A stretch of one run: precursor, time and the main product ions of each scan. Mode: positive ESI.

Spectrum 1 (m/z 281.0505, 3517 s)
#m/z | relative abundance
207.2303 | 1.000
245.1906 | 0.836
221.1949 | 0.553
111.0596 | 0.442
267.1615 | 0.364
167.0128 | 0.346
268.9969 | 0.333
235.2168 | 0.297
205.1605 | 0.252
267.9532 | 0.238
151.0634 | 0.218
181.0832 | 0.205
182.0262 | 0.177
142.1125 | 0.132

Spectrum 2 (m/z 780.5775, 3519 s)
#m/z | relative abundance
393.3481 | 1.000
392.3638 | 0.750
388.3525 | 0.427
394.3280 | 0.402
387.3524 | 0.252
389.3602 | 0.242
762.6764 | 0.235
639.6677 | 0.217
761.7122 | 0.108
721.5781 | 0.053

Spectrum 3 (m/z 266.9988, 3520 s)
#m/z | relative abundance
224.9790 | 1.000
223.9783 | 0.272

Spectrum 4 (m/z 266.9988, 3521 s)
#m/z | relative abundance
249.2811 | 1.000
231.2574 | 0.273
169.1739 | 0.218
209.9317 | 0.148
137.1112 | 0.132
225.2282 | 0.107
149.0698 | 0.085
173.1875 | 0.085
185.0576 | 0.082
138.9462 | 0.077
122.1507 | 0.065
215.1459 | 0.063
123.0840 | 0.047
121.0191 | 0.043

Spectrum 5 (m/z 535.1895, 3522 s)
#m/z | relative abundance
517.6514 | 1.000
518.6189 | 0.315
516.6052 | 0.236
499.6596 | 0.060

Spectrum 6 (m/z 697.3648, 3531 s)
#m/z | relative abundance
323.3596 | 1.000
340.0656 | 0.327
680.4819 | 0.288
305.3657 | 0.221
324.3468 | 0.173
679.6701 | 0.068
681.4228 | 0.064

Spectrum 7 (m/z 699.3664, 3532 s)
#m/z | relative abundance
323.3663 | 1.000
682.3295 | 0.864
342.0510 | 0.270
305.3696 | 0.209
340.1264 | 0.135
681.2618 | 0.121
341.1739 | 0.090
680.1765 | 0.043

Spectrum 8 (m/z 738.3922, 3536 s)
#m/z | relative abundance
695.6393 | 1.000
378.3430 | 0.939
614.6940 | 0.925
679.5632 | 0.377
613.6879 | 0.372
361.3278 | 0.275
720.7847 | 0.256
184.1112 | 0.246
721.6334 | 0.174
597.7916 | 0.159
186.1969 | 0.131
719.8830 | 0.129
663.4205 | 0.126
575.6466 | 0.079

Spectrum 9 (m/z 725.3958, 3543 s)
#m/z | relative abundance
627.6158 | 1.000
600.5735 | 0.163
605.6107 | 0.144
681.6093 | 0.130
666.6270 | 0.110
364.2736 | 0.098
365.3483 | 0.050
682.6667 | 0.049
601.6371 | 0.047
707.7182 | 0.045

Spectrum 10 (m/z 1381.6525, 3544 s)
#m/z | relative abundance
1178.0836 | 1.000
1017.0258 | 0.763
1015.9747 | 0.691
1015.0228 | 0.485
1373.1613 | 0.417
682.5099 | 0.207
1179.0439 | 0.194
1363.3717 | 0.130
787.7645 | 0.126
584.7405 | 0.115
1337.5696 | 0.107
1364.5712 | 0.090
1125.0636 | 0.089
1050.2709 | 0.085

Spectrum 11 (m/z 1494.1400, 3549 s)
#m/z | relative abundance
606.6426 | 1.000
607.7236 | 0.856
605.7341 | 0.741
747.8054 | 0.578
746.5651 | 0.505
748.6860 | 0.422
760.7017 | 0.277
734.7802 | 0.107
1435.2301 | 0.056
774.9532 | 0.054

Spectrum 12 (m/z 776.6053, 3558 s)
#m/z | relative abundance
184.0417 | 1.000
392.3750 | 0.323
185.0125 | 0.224
385.3309 | 0.131
733.6375 | 0.106
758.6522 | 0.073
185.9950 | 0.065
591.6718 | 0.053
732.5990 | 0.042
652.6913 | 0.042

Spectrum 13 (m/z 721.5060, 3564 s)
#m/z | relative abundance
184.0732 | 1.000
371.0464 | 0.719
185.0767 | 0.158
580.5378 | 0.055
186.0776 | 0.041

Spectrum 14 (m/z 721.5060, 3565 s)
#m/z | relative abundance
371.0520 | 1.000
184.0175 | 0.606
580.7214 | 0.357
185.0226 | 0.084

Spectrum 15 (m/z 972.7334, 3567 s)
#m/z | relative abundance
954.9431 | 1.000
630.7516 | 0.675
648.7615 | 0.089
612.8257 | 0.082

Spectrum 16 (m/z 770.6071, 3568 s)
#m/z | relative abundance
629.6885 | 1.000
184.0182 | 0.699
727.6943 | 0.289
726.6710 | 0.286
711.6494 | 0.273
628.7270 | 0.141
587.7241 | 0.068

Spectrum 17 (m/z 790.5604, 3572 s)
#m/z | relative abundance
184.0733 | 1.000
185.0768 | 0.249
186.0775 | 0.179
262.2531 | 0.072
506.2618 | 0.049
264.2685 | 0.048

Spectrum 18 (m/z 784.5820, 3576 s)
#m/z | relative abundance
643.7068 | 1.000
184.0229 | 0.316
724.6638 | 0.249
725.7286 | 0.237
600.6700 | 0.055
601.7125 | 0.054
741.7368 | 0.048

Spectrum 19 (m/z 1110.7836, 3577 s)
#m/z | relative abundance
624.7074 | 1.000
606.7559 | 0.290
786.6555 | 0.182
948.9000 | 0.138
1092.7863 | 0.064

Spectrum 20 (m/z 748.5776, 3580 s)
#m/z | relative abundance
607.6312 | 1.000
183.9799 | 0.328
606.7176 | 0.199
605.6730 | 0.086

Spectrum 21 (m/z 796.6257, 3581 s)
#m/z | relative abundance
655.6948 | 1.000
184.0358 | 0.537
737.6321 | 0.429
613.6625 | 0.109

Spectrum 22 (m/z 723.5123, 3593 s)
#m/z | relative abundance
184.0732 | 1.000
185.0768 | 0.301
186.0775 | 0.202
146.9817 | 0.129
598.5533 | 0.067
599.5549 | 0.041
577.5185 | 0.040

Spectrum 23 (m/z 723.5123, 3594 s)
#m/z | relative abundance
599.6622 | 1.000
184.0299 | 0.824
598.7163 | 0.310
185.0121 | 0.307
186.0136 | 0.134
664.7330 | 0.090
625.7579 | 0.067
577.8587 | 0.056
705.7152 | 0.048
706.7108 | 0.046

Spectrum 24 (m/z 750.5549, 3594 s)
#m/z | relative abundance
184.0733 | 1.000
185.0769 | 0.252
186.0776 | 0.118

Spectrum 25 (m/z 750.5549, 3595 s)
#m/z | relative abundance
184.0284 | 1.000
626.6465 | 0.663
364.2952 | 0.615
390.3483 | 0.580
609.7616 | 0.550
732.6340 | 0.399
185.0627 | 0.324
707.6770 | 0.287
387.3719 | 0.246
625.7072 | 0.234
607.7458 | 0.214
392.3412 | 0.205
565.7120 | 0.164
608.8508 | 0.132

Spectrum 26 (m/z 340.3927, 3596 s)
#m/z | relative abundance
322.3569 | 1.000
325.1206 | 0.570
298.3352 | 0.471
122.1394 | 0.457
115.1061 | 0.302
281.1043 | 0.294
247.3100 | 0.269
149.1926 | 0.245
265.3169 | 0.219
109.9119 | 0.190
282.2227 | 0.181
198.1887 | 0.155
154.1556 | 0.101
125.1023 | 0.094

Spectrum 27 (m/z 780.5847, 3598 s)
#m/z | relative abundance
391.3206 | 1.000
417.3362 | 0.755
388.2927 | 0.424
184.0734 | 0.371
389.2993 | 0.370
639.5718 | 0.319
387.2893 | 0.245
390.2768 | 0.167
364.2612 | 0.118
393.2955 | 0.088
392.2917 | 0.085
597.4836 | 0.084
95.0853 | 0.060
146.9819 | 0.053

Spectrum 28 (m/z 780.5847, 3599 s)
#m/z | relative abundance
639.6718 | 1.000
390.3136 | 0.632
364.2946 | 0.419
393.3407 | 0.321
392.3207 | 0.308
391.3692 | 0.249
417.3623 | 0.245
762.6415 | 0.216
721.5621 | 0.150
394.3415 | 0.148
389.3444 | 0.137
388.3344 | 0.096
387.3489 | 0.056

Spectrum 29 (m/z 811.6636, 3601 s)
#m/z | relative abundance
184.0365 | 1.000
793.8056 | 0.201
751.6775 | 0.114

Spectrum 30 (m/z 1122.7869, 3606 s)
#m/z | relative abundance
1105.0038 | 1.000
618.7946 | 0.865
943.0180 | 0.229
960.8536 | 0.202
780.8623 | 0.182
636.7547 | 0.067
1062.1730 | 0.056
1063.3099 | 0.049
634.9656 | 0.048
798.8891 | 0.043
600.8083 | 0.042
1113.9583 | 0.041
498.5361 | 0.040

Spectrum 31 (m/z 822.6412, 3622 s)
#m/z | relative abundance
183.9989 | 1.000
681.7025 | 0.956
763.6244 | 0.677
639.6462 | 0.192
184.9494 | 0.043

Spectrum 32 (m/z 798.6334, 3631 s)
#m/z | relative abundance
184.0311 | 1.000
657.7267 | 0.638
185.0128 | 0.197
738.6725 | 0.140
739.7537 | 0.103

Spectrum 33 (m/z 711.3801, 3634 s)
#m/z | relative abundance
337.3693 | 1.000
564.6828 | 0.490
694.5350 | 0.324
586.7491 | 0.321
319.3420 | 0.297
340.0691 | 0.260
693.6697 | 0.197
565.6969 | 0.116
587.6327 | 0.094
666.6536 | 0.068
563.7285 | 0.065

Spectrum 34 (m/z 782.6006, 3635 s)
#m/z | relative abundance
393.3655 | 1.000
392.3931 | 0.755
723.6565 | 0.496
390.4017 | 0.464
394.3490 | 0.425
389.4170 | 0.264
391.4202 | 0.254
764.7302 | 0.202
599.6543 | 0.116
722.8616 | 0.107
641.7146 | 0.107
763.6975 | 0.095
184.0333 | 0.050

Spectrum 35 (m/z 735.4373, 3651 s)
#m/z | relative abundance
184.0152 | 1.000
380.4482 | 0.688
719.5258 | 0.371
185.1185 | 0.205
322.0212 | 0.151
718.7589 | 0.125
589.6268 | 0.075
186.0758 | 0.059
323.1093 | 0.053
590.6249 | 0.051
612.7446 | 0.049
717.6967 | 0.042
611.6716 | 0.041

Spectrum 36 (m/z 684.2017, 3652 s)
#m/z | relative abundance
359.0287 | 1.000
341.0179 | 0.996
355.0704 | 0.793
221.0845 | 0.502
429.0887 | 0.466
225.0432 | 0.347
149.0450 | 0.330
285.0098 | 0.230
281.0513 | 0.196
239.0952 | 0.191
400.9850 | 0.170
299.0620 | 0.167
475.0032 | 0.089
223.0638 | 0.080

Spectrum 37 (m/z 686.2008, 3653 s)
#m/z | relative abundance
431.0868 | 1.000
361.0257 | 0.881
357.0676 | 0.846
359.0285 | 0.821
355.0700 | 0.808
341.0173 | 0.803
343.0153 | 0.792
221.0843 | 0.666
429.0882 | 0.480
356.0704 | 0.469
360.0286 | 0.453
342.0178 | 0.451
149.0447 | 0.444
225.0432 | 0.438

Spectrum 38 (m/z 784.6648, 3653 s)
#m/z | relative abundance
184.0732 | 1.000
146.9817 | 0.388
601.5163 | 0.202
579.5340 | 0.195
264.2686 | 0.091
725.5066 | 0.065

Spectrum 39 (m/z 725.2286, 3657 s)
#m/z | relative abundance
601.6116 | 1.000
666.5804 | 0.321
364.2293 | 0.214
600.6452 | 0.186
627.5715 | 0.150
579.5975 | 0.145
707.6371 | 0.115
361.4389 | 0.087
365.4163 | 0.069
706.7631 | 0.054
665.9410 | 0.050
681.6788 | 0.049
578.5618 | 0.047

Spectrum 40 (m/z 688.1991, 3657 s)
#m/z | relative abundance
343.0154 | 1.000
361.0260 | 0.938
357.0675 | 0.744
149.0448 | 0.461
360.0289 | 0.413
431.0870 | 0.413
344.0159 | 0.409
221.0844 | 0.406
345.0138 | 0.402
362.0264 | 0.399
363.0237 | 0.396
359.0336 | 0.395
342.0182 | 0.357
223.0803 | 0.336

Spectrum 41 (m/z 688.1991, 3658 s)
#m/z | relative abundance
431.1663 | 1.000
433.1759 | 0.906
432.1816 | 0.642
671.6357 | 0.315
430.1853 | 0.291
357.1055 | 0.209
429.1458 | 0.199
343.0739 | 0.168
359.1238 | 0.139
358.1347 | 0.106
345.0423 | 0.083
356.1385 | 0.075
341.0971 | 0.069
355.1277 | 0.064

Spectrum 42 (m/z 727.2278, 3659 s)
#m/z | relative abundance
683.7239 | 1.000
602.7775 | 0.778
684.7480 | 0.655
603.7088 | 0.305
580.7773 | 0.215
709.9435 | 0.197
708.9247 | 0.183
668.6703 | 0.182
628.8566 | 0.178
414.4340 | 0.163
563.7527 | 0.154
364.4413 | 0.107
363.3555 | 0.106
667.8863 | 0.101

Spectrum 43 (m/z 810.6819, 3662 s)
#m/z | relative abundance
184.0734 | 1.000
146.9818 | 0.546
627.5319 | 0.438
605.5507 | 0.275
751.5242 | 0.147

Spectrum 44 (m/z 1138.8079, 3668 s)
#m/z | relative abundance
1120.9264 | 1.000
633.7412 | 0.310
634.8254 | 0.277
958.9478 | 0.196
632.8388 | 0.134
796.8850 | 0.094
976.9591 | 0.071
652.8123 | 0.042

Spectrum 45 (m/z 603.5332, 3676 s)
#m/z | relative abundance
264.2813 | 1.000
584.6814 | 0.879
265.2582 | 0.719
585.6780 | 0.627
339.3166 | 0.207
529.5486 | 0.148
572.7294 | 0.147
247.2363 | 0.138
321.3254 | 0.111
282.2507 | 0.102
573.6778 | 0.082
252.2485 | 0.079
134.9895 | 0.049

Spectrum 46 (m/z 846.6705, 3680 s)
#m/z | relative abundance
661.7176 | 1.000
787.7083 | 0.464
705.6929 | 0.206
803.6803 | 0.180
184.0570 | 0.152
788.8281 | 0.133
786.6412 | 0.067
828.8499 | 0.063
723.6063 | 0.050

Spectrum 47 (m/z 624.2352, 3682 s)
#m/z | relative abundance
221.0845 | 1.000
295.1032 | 0.551
225.0431 | 0.536
239.0951 | 0.377
149.0449 | 0.326
281.0513 | 0.260
299.0619 | 0.236
369.1219 | 0.228
207.0326 | 0.104
355.0702 | 0.094
313.1139 | 0.063
147.0657 | 0.060
167.0555 | 0.054

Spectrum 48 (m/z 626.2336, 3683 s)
#m/z | relative abundance
221.0847 | 1.000
225.0432 | 0.724
149.0450 | 0.562
223.0814 | 0.402
239.0952 | 0.390
227.0395 | 0.308
222.0853 | 0.295
295.1033 | 0.244
281.0514 | 0.237
226.0434 | 0.222
299.0620 | 0.216
297.1007 | 0.195
301.0593 | 0.175
283.0486 | 0.172

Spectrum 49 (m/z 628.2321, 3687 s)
#m/z | relative abundance
611.2112 | 1.000
341.3411 | 0.607
297.1028 | 0.564
371.1357 | 0.554
223.0466 | 0.442
373.1515 | 0.360
221.0581 | 0.331
372.1614 | 0.261
610.1180 | 0.228
222.0443 | 0.210
296.1061 | 0.206
295.1221 | 0.202
298.1090 | 0.182
370.1657 | 0.169

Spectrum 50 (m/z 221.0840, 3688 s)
#m/z | relative abundance
73.0453 | 1.000
203.1467 | 0.459
117.1275 | 0.160
193.0722 | 0.108
207.1659 | 0.106
185.2115 | 0.097
161.0591 | 0.076
165.0660 | 0.067
142.9642 | 0.063
151.0942 | 0.054
163.1621 | 0.054
149.1085 | 0.049
137.0113 | 0.044

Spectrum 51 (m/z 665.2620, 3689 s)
#m/z | relative abundance
609.5610 | 1.000
648.7130 | 0.592
608.5899 | 0.493
647.7628 | 0.280
553.5367 | 0.236
630.7822 | 0.197
646.8298 | 0.148
552.4407 | 0.127
607.7332 | 0.083
610.6249 | 0.041

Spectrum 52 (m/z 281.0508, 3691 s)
#m/z | relative abundance
263.2195 | 1.000
267.0804 | 0.341
225.0909 | 0.165
246.2629 | 0.165
196.1532 | 0.160
265.0537 | 0.150
268.1638 | 0.118
205.1419 | 0.099
149.0965 | 0.095
183.1624 | 0.091
234.9118 | 0.090
207.1118 | 0.083
249.7955 | 0.076
151.1393 | 0.071

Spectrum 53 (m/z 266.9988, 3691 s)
#m/z | relative abundance
249.2212 | 1.000
250.1918 | 0.316
248.3116 | 0.230
99.0172 | 0.172
165.1009 | 0.153
169.1860 | 0.147
208.2507 | 0.145
221.1626 | 0.134
95.0913 | 0.109
155.0700 | 0.090
123.0254 | 0.077
239.1115 | 0.076
125.1509 | 0.068
203.1458 | 0.056

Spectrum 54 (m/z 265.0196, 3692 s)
#m/z | relative abundance
265.0197 | 1.000
222.9768 | 0.071
223.9782 | 0.046
224.9801 | 0.005

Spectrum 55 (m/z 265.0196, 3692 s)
#m/z | relative abundance
223.1296 | 1.000
248.0999 | 0.583
132.1511 | 0.525
207.1605 | 0.430
133.1697 | 0.385
177.1026 | 0.371
111.1092 | 0.301
218.2568 | 0.292
204.0221 | 0.278
246.2027 | 0.262
135.0889 | 0.172
171.0886 | 0.128
126.1551 | 0.112
100.1393 | 0.082

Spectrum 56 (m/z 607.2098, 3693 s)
#m/z | relative abundance
551.3591 | 1.000
588.7253 | 0.210
589.7146 | 0.192
495.3219 | 0.129
369.2432 | 0.076
295.1038 | 0.061
268.3152 | 0.048
266.2726 | 0.048
265.2758 | 0.047
221.0567 | 0.043
248.2673 | 0.041

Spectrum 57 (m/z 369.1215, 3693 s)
#m/z | relative abundance
149.0448 | 1.000
281.0511 | 0.479
299.0618 | 0.442
147.0657 | 0.182
167.0554 | 0.166
225.0432 | 0.052

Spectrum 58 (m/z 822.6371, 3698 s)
#m/z | relative abundance
183.9922 | 1.000
763.6971 | 0.471
762.6875 | 0.152
639.6908 | 0.068
681.7525 | 0.059

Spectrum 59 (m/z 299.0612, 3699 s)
#m/z | relative abundance
229.1525 | 1.000
227.0458 | 0.850
253.2036 | 0.815
209.0353 | 0.582
257.2300 | 0.500
282.2960 | 0.476
281.0775 | 0.412
283.2372 | 0.299
210.0144 | 0.281
171.2057 | 0.190
225.1842 | 0.185
178.9844 | 0.182
243.1365 | 0.163
211.1548 | 0.150

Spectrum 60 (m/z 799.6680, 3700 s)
#m/z | relative abundance
184.0253 | 1.000
781.8109 | 0.191
658.6957 | 0.166

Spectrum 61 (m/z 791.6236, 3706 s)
#m/z | relative abundance
184.0733 | 1.000
185.0768 | 0.284
186.0777 | 0.162
124.9997 | 0.076

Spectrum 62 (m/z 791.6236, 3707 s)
#m/z | relative abundance
183.9961 | 1.000
185.0116 | 0.291
185.9827 | 0.149

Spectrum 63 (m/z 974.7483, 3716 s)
#m/z | relative abundance
266.9894 | 1.000
184.0733 | 0.256
224.9789 | 0.231
265.9879 | 0.123
264.9857 | 0.056

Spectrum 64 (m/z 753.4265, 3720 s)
#m/z | relative abundance
393.3882 | 1.000
710.7834 | 1.000
392.3243 | 0.973
709.6739 | 0.742
628.8351 | 0.617
629.7333 | 0.563
735.7083 | 0.390
362.4365 | 0.232
361.4119 | 0.221
612.8127 | 0.200
694.7510 | 0.187
655.6870 | 0.179
365.3978 | 0.128
627.7493 | 0.108

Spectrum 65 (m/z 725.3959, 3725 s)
#m/z | relative abundance
351.4235 | 1.000
708.3778 | 0.398
333.3710 | 0.298
340.0516 | 0.274
601.6116 | 0.090
666.6204 | 0.063
707.0828 | 0.045

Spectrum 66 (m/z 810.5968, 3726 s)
#m/z | relative abundance
184.0735 | 1.000
146.9819 | 0.725
627.5318 | 0.641
605.5507 | 0.409
751.5241 | 0.212
810.5977 | 0.089
467.2537 | 0.042

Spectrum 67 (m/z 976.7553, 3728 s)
#m/z | relative abundance
958.8357 | 1.000
634.8281 | 0.279
632.7159 | 0.108
633.8569 | 0.088
796.8326 | 0.056
794.8816 | 0.044
651.8171 | 0.043
835.9221 | 0.043

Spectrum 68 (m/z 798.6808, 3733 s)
#m/z | relative abundance
780.7768 | 1.000
184.0077 | 0.609
657.7160 | 0.524
618.6943 | 0.258
739.6474 | 0.190
755.7216 | 0.079
185.0367 | 0.074
636.7615 | 0.069
738.6675 | 0.059
754.7778 | 0.052

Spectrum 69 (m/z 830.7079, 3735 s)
#m/z | relative abundance
668.7837 | 1.000
771.6544 | 0.300
787.7260 | 0.142
812.8597 | 0.069
184.0555 | 0.057
689.8255 | 0.047
647.6212 | 0.043

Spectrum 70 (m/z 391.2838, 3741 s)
#m/z | relative abundance
148.9544 | 1.000
279.1251 | 0.890
113.0320 | 0.230
166.9779 | 0.206
261.0060 | 0.121

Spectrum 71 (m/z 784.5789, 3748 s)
#m/z | relative abundance
725.6513 | 1.000
601.6343 | 0.196
724.6865 | 0.165
184.0247 | 0.122
393.3853 | 0.115
392.3901 | 0.090
643.7365 | 0.064

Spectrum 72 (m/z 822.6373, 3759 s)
#m/z | relative abundance
183.9875 | 1.000
763.7217 | 0.590
762.7571 | 0.196
779.8062 | 0.147
681.6982 | 0.136
639.7121 | 0.052

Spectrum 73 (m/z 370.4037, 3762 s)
#m/z | relative abundance
310.3134 | 1.000
282.1862 | 0.876
227.0559 | 0.335
281.3318 | 0.327
362.3750 | 0.307
198.1161 | 0.281
306.3603 | 0.264
355.3460 | 0.225
232.2443 | 0.211
334.3820 | 0.208
189.0952 | 0.188
326.2183 | 0.166
311.1048 | 0.149
287.3099 | 0.146

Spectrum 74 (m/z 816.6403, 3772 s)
#m/z | relative abundance
184.0072 | 1.000
184.9927 | 0.306
757.6748 | 0.235
631.6749 | 0.186
798.8787 | 0.176
186.0187 | 0.176
773.6138 | 0.128
675.7584 | 0.041

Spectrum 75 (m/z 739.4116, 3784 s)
#m/z | relative abundance
365.3771 | 1.000
370.4354 | 0.780
722.2712 | 0.320
347.3666 | 0.303
340.0275 | 0.218
720.5983 | 0.045

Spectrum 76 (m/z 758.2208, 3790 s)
#m/z | relative abundance
281.0512 | 1.000
299.0619 | 0.923
149.0449 | 0.762
341.0179 | 0.715
359.0287 | 0.698
415.0370 | 0.646
221.0845 | 0.536
355.0703 | 0.516
184.0735 | 0.481
225.0431 | 0.371
344.9767 | 0.234
239.0951 | 0.207
285.0098 | 0.171
429.0886 | 0.157

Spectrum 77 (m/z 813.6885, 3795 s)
#m/z | relative abundance
795.8424 | 1.000
184.0275 | 0.814
633.7886 | 0.185
632.8533 | 0.059
794.9823 | 0.058

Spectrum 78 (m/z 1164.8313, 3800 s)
#m/z | relative abundance
1146.8918 | 1.000
660.8057 | 0.678
560.1564 | 0.342
1111.1357 | 0.312
1060.8370 | 0.218
1048.9679 | 0.216
955.0229 | 0.209
875.6944 | 0.190
708.7683 | 0.159
1147.9135 | 0.156
661.8140 | 0.128
822.6789 | 0.127
678.8332 | 0.124
1129.0382 | 0.107

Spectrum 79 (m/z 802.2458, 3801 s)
#m/z | relative abundance
184.0026 | 1.000
660.7328 | 0.375
661.7362 | 0.115
783.8561 | 0.061
184.9981 | 0.047

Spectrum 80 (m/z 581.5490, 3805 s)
#m/z | relative abundance
563.7069 | 1.000
313.3409 | 0.419
562.8095 | 0.112
339.3481 | 0.083
564.6690 | 0.079
239.2133 | 0.059

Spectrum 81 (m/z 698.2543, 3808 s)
#m/z | relative abundance
221.0846 | 1.000
225.0431 | 0.700
149.0450 | 0.504
239.0952 | 0.394
281.0513 | 0.377
295.1033 | 0.367
299.0619 | 0.356
369.1220 | 0.159
207.0326 | 0.135
355.0705 | 0.102
147.0658 | 0.090
167.0555 | 0.087
209.0118 | 0.049
313.1141 | 0.042

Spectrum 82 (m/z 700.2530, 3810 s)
#m/z | relative abundance
221.0847 | 1.000
225.0432 | 0.723
149.0450 | 0.633
239.0952 | 0.389
281.0513 | 0.326
223.0813 | 0.326
299.0620 | 0.281
295.1033 | 0.280
222.0851 | 0.277
227.0394 | 0.228
226.0433 | 0.196
283.0487 | 0.192
301.0592 | 0.179
297.1010 | 0.162

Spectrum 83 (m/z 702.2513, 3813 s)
#m/z | relative abundance
221.0843 | 1.000
223.0809 | 0.933
149.0448 | 0.899
225.0430 | 0.776
227.0394 | 0.674
222.0848 | 0.502
239.0949 | 0.444
283.0482 | 0.431
151.0415 | 0.391
301.0588 | 0.390
226.0432 | 0.364
297.1004 | 0.353
241.0917 | 0.335
295.1029 | 0.238

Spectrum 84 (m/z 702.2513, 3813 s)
#m/z | relative abundance
371.2183 | 1.000
685.2954 | 0.842
297.1324 | 0.772
223.0919 | 0.607
221.1068 | 0.576
372.2162 | 0.478
295.1175 | 0.458
373.1687 | 0.424
222.0986 | 0.371
296.1355 | 0.365
370.2310 | 0.354
298.1377 | 0.331
369.1962 | 0.287
299.1835 | 0.262

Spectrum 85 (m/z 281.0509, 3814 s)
#m/z | relative abundance
264.2762 | 1.000
247.1520 | 0.544
246.1878 | 0.435
147.1729 | 0.415
235.2941 | 0.394
266.9963 | 0.287
183.1520 | 0.190
123.0879 | 0.184
157.0995 | 0.153
224.1951 | 0.147
106.8750 | 0.133
133.0289 | 0.114
220.2091 | 0.111
197.2419 | 0.102

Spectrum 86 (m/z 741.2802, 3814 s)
#m/z | relative abundance
681.6495 | 1.000
723.9341 | 0.564
682.7147 | 0.553
731.8840 | 0.411
703.3990 | 0.340
722.8420 | 0.301
687.8084 | 0.228
705.5403 | 0.215
724.9174 | 0.211
721.7933 | 0.196
697.8798 | 0.185
623.8483 | 0.181
669.4796 | 0.159
617.6957 | 0.154

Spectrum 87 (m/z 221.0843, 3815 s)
#m/z | relative abundance
73.0583 | 1.000
207.0410 | 0.167
137.1154 | 0.154
205.1066 | 0.142
168.0683 | 0.086

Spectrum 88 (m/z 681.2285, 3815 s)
#m/z | relative abundance
662.7973 | 1.000
663.9013 | 0.734
625.5770 | 0.481
383.3663 | 0.237
673.0291 | 0.235
646.6157 | 0.200
429.4607 | 0.199
617.7925 | 0.188
623.2870 | 0.163
576.8147 | 0.158
605.7587 | 0.138
619.1106 | 0.136
411.4508 | 0.132
527.4350 | 0.116

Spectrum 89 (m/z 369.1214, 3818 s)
#m/z | relative abundance
149.0447 | 1.000
281.0510 | 0.466
299.0616 | 0.440
147.0656 | 0.181
167.0553 | 0.168
225.0429 | 0.044

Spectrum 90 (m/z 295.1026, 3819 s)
#m/z | relative abundance
225.0157 | 1.000
207.0620 | 0.972
209.0082 | 0.280
226.9254 | 0.071

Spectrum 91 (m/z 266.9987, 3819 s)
#m/z | relative abundance
224.9789 | 1.000
223.9782 | 0.316

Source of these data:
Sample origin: Homo sapiens
Mass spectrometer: LTQ Orbitrap Velos
Preparation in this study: MPLEx chloroform/methanol extraction of cells; lipid (organic) phase dried and analysed by LC-MS/MS on an LTQ Orbitrap Velos, HSS T3 column, positive mode.
Sample: treatment: mock infection (no virus); material: primary lung fibroblasts; method: lipidomics LC-MS/MS, positive mode, HSS T3, LTQ Orbitrap Velos; time: 12 h
Title: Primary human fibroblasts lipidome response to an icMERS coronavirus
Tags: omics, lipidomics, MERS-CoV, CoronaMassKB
